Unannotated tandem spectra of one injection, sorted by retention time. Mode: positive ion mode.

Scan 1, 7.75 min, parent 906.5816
# 33-100%
906.581
# 8-33%
904.104,904.603
# 0-8%
89.061,133.087,166.091,177.112,309.195,385.356,413.336,445.371,873.574,896.093,903.567

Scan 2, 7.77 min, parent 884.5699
# 33-100%
884.567
# 8-33%
882.085,882.594
# 0-8%
89.058,133.087,177.113,221.145,421.240,439.344,851.579,880.606,881.049,881.547,881.615

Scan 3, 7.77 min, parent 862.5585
# 33-100%
862.554
# 8-33%
860.079,860.578
# 0-8%
87.046,89.060,133.084,144.079,166.094,177.111,830.554,858.594,859.018,859.527,859.569

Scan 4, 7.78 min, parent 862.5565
# 33-100%
862.555
# 8-33%
860.079,860.581
# 0-8%
89.059,133.085,177.113,188.105,221.135,243.149,829.542,830.047,851.559,858.611,859.556

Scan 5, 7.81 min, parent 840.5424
# 33-100%
840.542
# 8-33%
838.065,838.566
# 0-8%
89.060,124.081,133.085,144.077,177.113,397.329,807.532,808.033,829.550,836.584,837.587

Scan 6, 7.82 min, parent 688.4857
# 33-100%
117.092,175.132,186.124,215.144,233.176,244.167,273.186,302.207,389.251,447.294,505.333,563.377
# 8-33%
99.080,157.103

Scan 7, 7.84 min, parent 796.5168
# 33-100%
796.516
# 8-33%
794.037,794.538
# 0-8%
89.059,117.091,133.086,177.113,221.137,763.506,785.534,786.023,792.554,793.545

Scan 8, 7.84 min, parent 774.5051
# 33-100%
774.503
# 8-33%
772.025,772.525
# 0-8%
87.045,89.060,117.090,133.085,177.114,221.138,233.174,243.150,265.164,763.509,770.535

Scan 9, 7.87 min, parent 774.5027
# 33-100%
772.524,774.503
# 8-33%
772.025
# 0-8%
89.059,117.090,133.085,175.130,177.113,233.177,741.502,741.997,763.508,764.018,771.516

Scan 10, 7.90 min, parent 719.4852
# 33-100%
89.060,133.085,177.112,715.955,716.453,716.954,717.462,719.490
# 8-33%
85.101,117.090,232.131,254.142,593.343,686.953

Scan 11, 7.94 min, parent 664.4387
# 33-100%
664.438
# 8-33%
661.960,662.461
# 0-8%
89.060,133.085,177.112,199.125,221.139,243.151,265.164,527.303,653.448,653.944,654.448

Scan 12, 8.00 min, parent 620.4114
# 33-100%
620.411
# 0-8%
89.059,133.087,177.113,221.138,245.936,289.943,475.994,477.987,540.005,609.418,609.923,617.932,618.434

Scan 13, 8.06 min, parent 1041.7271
# 33-100%
1041.726
# 0-8%
1037.774,1038.778

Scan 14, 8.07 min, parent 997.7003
# 33-100%
997.701
# 0-8%
993.749,994.751

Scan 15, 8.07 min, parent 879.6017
# 33-100%
879.602
# 8-33%
439.357
# 0-8%
117.091,440.359,441.335,441.371,821.597,822.601,823.601,875.091,875.596,876.100,876.601,877.601

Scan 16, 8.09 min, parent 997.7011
# 33-100%
997.701
# 0-8%
993.756,994.748

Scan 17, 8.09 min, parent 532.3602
# 33-100%
532.358
# 0-8%
89.060,102.067,133.085,155.098,166.089,177.113,188.103,199.125,221.140,521.371,521.869,525.285,530.386

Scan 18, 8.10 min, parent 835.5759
# 33-100%
835.576
# 0-8%
101.098,117.092,157.120,367.267,733.544,777.573,778.569,779.574,831.073,831.564,832.074,832.563,833.582

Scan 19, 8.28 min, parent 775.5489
# 33-100%
117.091,175.133,186.124,215.145,233.175,244.166,273.189,302.206,389.252,447.295,505.334,563.376,621.416,679.462

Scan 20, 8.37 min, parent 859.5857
# 33-100%
429.373,859.586
# 8-33%
430.378
# 0-8%
117.090,175.132,431.378,857.104,857.610

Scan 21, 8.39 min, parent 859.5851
# 33-100%
429.372,859.587
# 8-33%
430.378
# 0-8%
117.090,175.131,233.172,237.159,262.198,302.208,431.378,447.295,856.587,857.107,857.609

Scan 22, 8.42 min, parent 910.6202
# 33-100%
910.620
# 8-33%
908.637
# 0-8%
108.086,117.090,175.134,215.146,233.173,262.198,291.215,293.273,419.268,425.359,907.660,908.131

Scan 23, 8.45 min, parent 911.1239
# 33-100%
911.122
# 8-33%
908.647
# 0-8%
101.098,117.092,157.120,175.134,195.149,215.150,233.174,291.214,907.608,907.663,908.135,909.143

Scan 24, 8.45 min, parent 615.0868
# 33-100%
615.078
# 8-33%
108.085,117.092,166.128,175.134,611.425,612.411,613.459
# 0-8%
115.075,137.106,233.178,291.216,611.933,613.398

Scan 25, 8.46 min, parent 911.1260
# 33-100%
911.123
# 0-8%
87.043,99.081,117.092,133.084,157.119,175.133,233.173,425.316,907.668,908.137,908.638,909.148,909.612

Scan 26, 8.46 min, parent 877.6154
# 33-100%
101.097,873.581,874.080,874.587
# 8-33%
175.129,215.143,273.190,291.217,302.711,491.317,549.361,563.374,875.089,875.581

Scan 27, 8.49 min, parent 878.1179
# 33-100%
99.080,117.092,157.122,175.132,215.145,244.167,505.338,607.405,651.424,709.471,825.553,874.081,874.587,875.091

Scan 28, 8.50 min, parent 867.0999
# 33-100%
867.093
# 8-33%
117.090,175.133,865.586
# 0-8%
99.081,101.095,204.155,233.176,262.197,291.219,863.642,864.119,864.610,865.114

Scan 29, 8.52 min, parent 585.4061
# 33-100%
81.031,87.044,99.082,108.086,117.090,137.108,166.127,175.132,186.123,264.177,331.216,447.294,505.327,563.374

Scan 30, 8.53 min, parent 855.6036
# 33-100%
117.092,175.134,244.167,273.188,447.292,505.336,563.375,621.413,679.465,737.500,851.565,852.072,852.566,853.588

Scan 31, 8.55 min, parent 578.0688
# 33-100%
99.080,108.085,115.074,117.091,166.127,175.131,247.832,319.188,389.253,431.276,447.297,505.337,575.426
# 8-33%
81.033

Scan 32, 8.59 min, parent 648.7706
# 33-100%
648.766
# 8-33%
108.087,117.092,233.174
# 0-8%
81.033,81.069,115.075,137.107,157.124,166.128,175.137,215.146,447.289,645.472

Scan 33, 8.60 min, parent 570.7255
# 33-100%
570.717
# 8-33%
81.030,108.087,117.090,137.109,175.133,186.125,215.145,233.173
# 0-8%
99.079,115.074,157.125,195.149,447.293

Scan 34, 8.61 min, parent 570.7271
# 33-100%
81.032,108.087,115.075,117.092,137.106,157.114,166.128,175.133,186.124,233.175,317.172,383.330
# 8-33%
185.114,447.287

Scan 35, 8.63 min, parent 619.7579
# 33-100%
540.006,619.749
# 8-33%
108.085,117.091,245.935,246.921,331.955,393.970,413.976,455.988,475.994,477.985,558.012,617.443

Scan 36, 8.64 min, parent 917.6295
# 33-100%
917.628
# 0-8%
99.081,108.085,115.074,117.088,175.132,204.155,219.160,233.173,291.220,844.572,915.143,915.638,916.096

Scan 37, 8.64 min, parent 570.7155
# 33-100%
570.720
# 0-8%
108.086,115.074,117.091,137.105,166.129,175.130,186.123,195.803,233.175,383.328,411.362,447.288,568.373

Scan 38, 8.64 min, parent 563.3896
# 33-100%
81.031,108.086,117.091,166.127,175.133,215.141,233.174,244.165,302.207,389.252,409.264,438.794,447.295,561.405

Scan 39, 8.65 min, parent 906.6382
# 33-100%
87.046,115.075,117.090,175.135,235.158,273.186,505.336,563.372,621.418,902.604,903.107,903.609,904.112
# 8-33%
186.123

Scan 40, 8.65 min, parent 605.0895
# 33-100%
87.044,99.079,108.084,115.072,117.090,166.130,175.131,195.144,215.149,244.163,447.294,505.336,603.451
# 8-33%
233.174

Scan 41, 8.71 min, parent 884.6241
# 33-100%
115.076,117.091,186.123,244.167,273.186,295.198,302.205,447.296,505.339,621.418,781.528,880.594,881.095,881.619

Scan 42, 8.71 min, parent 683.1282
# 33-100%
683.124
# 0-8%
87.045,99.081,108.087,115.075,117.090,137.105,157.122,175.134,186.124,215.164,233.171,679.479,681.483

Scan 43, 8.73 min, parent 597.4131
# 33-100%
81.031,108.086,115.073,117.092,137.108,175.135,186.125,223.809,233.172,244.163,247.830,273.186,389.254,447.296

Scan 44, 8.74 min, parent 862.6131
# 33-100%
99.079,117.090,175.132,186.124,215.147,244.166,273.183,302.208,447.295,505.344,563.376,621.423,737.505,795.543

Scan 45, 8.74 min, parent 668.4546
# 33-100%
668.447
# 0-8%
108.086,115.078,117.092,137.105,157.121,166.128,175.134,176.132,233.175,389.253,435.260,447.286,665.435

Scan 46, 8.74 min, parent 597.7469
# 33-100%
81.032,108.086,115.075,117.092,137.104,175.132,247.830,266.178,389.251,402.260,409.267,433.277,447.296,595.400

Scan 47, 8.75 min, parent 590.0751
# 33-100%
81.032,99.081,101.079,108.086,117.090,137.108,157.108,175.131,215.149,233.175,235.163,389.253,587.556,588.549

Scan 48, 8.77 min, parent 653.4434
# 33-100%
653.439
# 8-33%
117.089,137.108
# 0-8%
81.031,87.046,108.087,157.122,175.132,195.149,215.145,233.174,411.369,447.286,505.332

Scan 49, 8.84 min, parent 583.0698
# 33-100%
117.090,186.123,247.831,380.245,411.364,438.291,447.293,505.332
# 8-33%
215.148,273.189,302.206,351.727,389.250,409.266

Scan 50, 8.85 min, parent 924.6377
# 33-100%
924.636
# 8-33%
175.133
# 0-8%
99.080,117.090,157.121,159.139,233.173,262.198,291.215,349.254,921.665,922.012,922.159,922.657

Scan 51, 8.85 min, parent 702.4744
# 33-100%
702.470
# 8-33%
108.086,117.090
# 0-8%
87.043,99.078,115.073,137.105,166.125,175.136,233.176,698.988,699.505,699.991,700.799

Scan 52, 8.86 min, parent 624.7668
# 33-100%
622.029
# 8-33%
623.032
# 0-8%
540.004

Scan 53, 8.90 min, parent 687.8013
# 33-100%
687.795
# 8-33%
108.085,117.091
# 0-8%
87.045,99.078,115.074,137.104,166.129,175.131,215.150,233.172,505.332,685.502,685.543

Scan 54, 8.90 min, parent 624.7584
# 33-100%
622.029
# 8-33%
540.005,623.032,624.755
# 0-8%
393.970,477.989

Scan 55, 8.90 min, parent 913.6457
# 33-100%
117.091,175.133,208.136,215.148,233.175,244.164,266.177,273.188,302.209,447.294,679.457,909.612,910.107,910.621

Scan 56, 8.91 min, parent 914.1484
# 33-100%
117.092,175.133,215.143,244.167,302.207,389.258,447.294,563.382,621.421,679.462,723.483,910.115,910.610,911.618

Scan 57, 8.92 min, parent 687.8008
# 33-100%
687.795
# 0-8%
101.093,108.086,117.092,157.121,166.129,175.131,389.251,493.300,666.439,679.464,684.477,685.522,686.141

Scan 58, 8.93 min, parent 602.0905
# 33-100%
99.082,108.086,115.075,117.091,137.105,175.133,233.174,247.830
# 8-33%
157.120,186.124,244.165,273.187,409.265,447.293

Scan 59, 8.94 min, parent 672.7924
# 33-100%
672.788
# 8-33%
117.090
# 0-8%
87.045,99.080,108.085,115.074,137.104,166.127,175.130,195.149,206.140,233.173,387.235,669.453

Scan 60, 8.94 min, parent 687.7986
# 33-100%
687.794
# 0-8%
81.031,99.082,101.096,108.085,117.093,175.129,186.126,215.151,233.174,305.874,389.250,685.522,686.143

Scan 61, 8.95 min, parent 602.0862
# 33-100%
117.090,175.133,411.365,412.365
# 8-33%
81.030,99.082,108.085,186.123,247.830,267.175,380.243,389.253,409.270,447.289

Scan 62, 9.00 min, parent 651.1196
# 33-100%
99.079,108.087,117.089,175.134,186.122,243.158,424.277,648.094,648.429,648.756,649.434
# 8-33%
247.829,419.264,453.292

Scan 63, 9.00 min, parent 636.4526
# 33-100%
99.081,108.085,117.091,175.132,233.175,633.430,633.754
# 8-33%
87.045,115.074,137.104,247.829,431.276,621.417,634.100

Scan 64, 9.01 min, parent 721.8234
# 33-100%
721.820
# 0-8%
99.080,108.085,115.075,117.090,157.122,175.132,177.110,233.177,397.258,621.422,719.487,719.835,720.143

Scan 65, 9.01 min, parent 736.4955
# 33-100%
736.495
# 8-33%
734.835
# 0-8%
115.074,117.089,137.108,157.126,233.172,273.184,322.226,679.460,721.475,733.553,734.510,734.563

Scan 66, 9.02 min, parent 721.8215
# 33-100%
721.820
# 0-8%
99.080,108.087,115.073,117.090,157.123,175.136,195.146,219.161,505.331,661.444,679.458,717.810,719.527

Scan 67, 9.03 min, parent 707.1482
# 33-100%
707.140
# 8-33%
108.086,117.089,175.133,705.502
# 0-8%
99.082,115.075,137.107,166.127,233.174,291.216,598.396,687.461,703.475

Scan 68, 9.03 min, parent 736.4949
# 33-100%
736.493
# 0-8%
99.081,117.089,133.087,157.121,175.132,233.173,273.203,374.914,447.289,677.789,733.506,734.510,734.837

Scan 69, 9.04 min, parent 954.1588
# 33-100%
954.157
# 8-33%
952.655
# 0-8%
115.082,117.092,157.123,175.135,233.176,291.217,301.199,737.502,951.170,951.631,951.683,952.187

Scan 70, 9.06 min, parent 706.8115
# 33-100%
706.809
# 8-33%
175.132
# 0-8%
87.044,108.087,115.076,117.089,137.109,186.124,215.147,273.186,387.237,389.260,703.135,703.483

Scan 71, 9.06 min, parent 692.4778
# 33-100%
81.032,99.081,101.097,108.087,115.077,117.090,157.122,175.135,233.174,273.187,447.293,688.473,688.799,690.482

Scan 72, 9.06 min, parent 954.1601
# 33-100%
954.158
# 8-33%
952.648
# 0-8%
117.092,157.128,175.133,231.161,233.178,273.188,447.293,679.452,873.593,951.182,951.658,952.187

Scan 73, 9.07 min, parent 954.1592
# 33-100%
954.159
# 8-33%
952.650
# 0-8%
117.089,175.130,215.167,293.713,563.373,679.458,737.513,902.625,951.180,951.668,951.715,952.181

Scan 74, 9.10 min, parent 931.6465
# 33-100%
931.641
# 0-8%
87.045,117.092,157.123,175.133,233.177,255.186,262.196,291.215,349.262,563.370,621.407,929.173,929.658

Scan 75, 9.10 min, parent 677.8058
# 33-100%
99.082,101.095,108.084,117.092,137.106,157.123,166.126,175.132,186.125,273.187,447.298,505.328,674.943,675.472

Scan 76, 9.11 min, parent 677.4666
# 33-100%
677.457
# 8-33%
108.085,117.089,137.105,233.172,673.783
# 0-8%
99.080,157.120,175.132,195.149,195.804,215.146,447.295,674.128

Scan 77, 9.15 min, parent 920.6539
# 33-100%
175.132,186.125,244.165,273.185,302.208,389.253,447.298,563.377,621.419,679.453,737.503,795.543,916.620,917.123

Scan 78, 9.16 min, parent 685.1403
# 33-100%
99.080,101.096,117.092,175.134,446.282,447.293,563.378,628.764,629.091,629.433,679.453,682.119,682.453,683.547

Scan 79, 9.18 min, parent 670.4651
# 33-100%
81.032,101.097,117.091,175.132,233.175,247.828,277.178,380.248,389.251,409.261,438.289,667.448,667.778,668.113

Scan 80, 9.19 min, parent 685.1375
# 33-100%
117.090,157.124,175.132,233.173,247.831,628.764,629.093,682.121,682.447,682.782,683.494
# 8-33%
99.079,115.075,683.120

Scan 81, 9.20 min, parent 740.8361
# 33-100%
740.827
# 8-33%
115.076,137.106,175.133
# 0-8%
108.085,117.091,157.119,166.128,195.150,244.163,435.257,736.829,737.162,739.168

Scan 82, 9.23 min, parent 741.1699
# 33-100%
741.164
# 8-33%
117.090,737.500
# 0-8%
87.045,99.081,101.096,108.084,175.134,197.118,215.161,349.262,738.499,739.180,739.531

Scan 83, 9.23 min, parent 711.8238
# 33-100%
711.816
# 8-33%
99.079,117.091,175.133,707.809,708.152,708.483,710.165
# 0-8%
206.137,273.187,301.201,447.296,658.450,709.475

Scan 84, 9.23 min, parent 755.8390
# 33-100%
755.841
# 8-33%
754.188
# 0-8%
101.096,108.086,117.090,159.133,175.134,229.137,233.175,291.224,447.296,697.139,753.494,753.851

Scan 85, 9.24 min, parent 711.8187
# 33-100%
711.813
# 8-33%
175.132
# 0-8%
87.045,99.078,108.087,117.090,157.105,166.125,233.176,679.463,692.457,707.488,707.812,709.549

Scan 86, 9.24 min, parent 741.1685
# 33-100%
741.168
# 0-8%
101.096,108.085,157.118,175.130,195.147,233.174,389.244,737.501,738.471,738.507,738.828,739.191,739.531

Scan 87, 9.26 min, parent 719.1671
# 33-100%
99.080,117.089,662.787,663.117,663.451,716.140,716.479
# 8-33%
115.074,157.123,175.133,223.144,447.296,663.774,716.812

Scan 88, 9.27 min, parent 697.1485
# 33-100%
697.139
# 8-33%
103.074,115.072,117.092,166.128,175.134,190.899,563.372,677.451,677.788,679.463,693.142,693.471,693.798

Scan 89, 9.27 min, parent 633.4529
# 33-100%
101.098,108.085,117.091,175.134,195.150,215.150,233.173,273.186,447.292,505.335,629.434,629.761,630.094,630.434

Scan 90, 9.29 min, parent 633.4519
# 33-100%
99.080,108.085,117.091,137.106,166.127,175.133,186.124,215.146,233.176,621.416,629.766,630.098,630.437,633.443

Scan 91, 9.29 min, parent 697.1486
# 33-100%
697.139
# 8-33%
108.084,175.133,237.159
# 0-8%
87.044,99.079,115.074,186.121,190.897,195.147,233.177,693.474,694.495,695.471
